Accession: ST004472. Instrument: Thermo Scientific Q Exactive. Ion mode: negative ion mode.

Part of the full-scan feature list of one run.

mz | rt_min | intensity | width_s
146.966 | 12.93 | 3.4e6 | 20
115.003 | 13.01 | 1.7e7 | 8
71.013 | 13.01 | 1.8e6 | 8
105.989 | 13.01 | 1.2e6 | 74
145.014 | 13.19 | 4.7e7 | 10
101.024 | 13.19 | 1.1e7 | 10
140.035 | 13.21 | 1.3e7 | 8
184.025 | 13.21 | 7.7e6 | 8
96.045 | 13.21 | 6.3e6 | 8
108.012 | 13.23 | 3.1e6 | 21
305.045 | 13.23 | 1.7e6 | 27
348.087 | 13.25 | 3.2e6 | 7
167.997 | 13.25 | 2.2e6 | 10
115.004 | 13.29 | 2.2e7 | 7
195.051 | 13.29 | 8.3e6 | 27
71.013 | 13.29 | 2.4e6 | 7
88.040 | 13.29 | 1.5e6 | 20
189.059 | 13.29 | 1.5e6 | 8
118.051 | 13.31 | 5.4e7 | 17
117.019 | 13.31 | 7.8e6 | 7
146.966 | 13.31 | 2.4e6 | 12
161.045 | 13.31 | 1.8e6 | 12
72.009 | 13.31 | 1.3e6 | 24
182.009 | 13.35 | 3.2e6 | 15
251.070 | 13.38 | 5.8e6 | 8
164.038 | 13.38 | 2.1e6 | 12
132.868 | 13.38 | 1.1e6 | 10
201.025 | 13.44 | 2.0e6 | 46
144.078 | 13.44 | 1.8e6 | 12
188.056 | 13.46 | 3.5e7 | 6
144.066 | 13.46 | 1.8e6 | 8
131.035 | 13.46 | 1.4e6 | 15
212.093 | 13.50 | 1.5e6 | 8
117.019 | 13.52 | 1.6e7 | 7
152.002 | 13.52 | 4.2e6 | 10
320.092 | 13.52 | 2.6e6 | 9
87.009 | 13.52 | 1.9e6 | 20
73.029 | 13.52 | 1.5e6 | 8
147.030 | 13.54 | 6.8e6 | 8
129.019 | 13.54 | 1.0e6 | 8
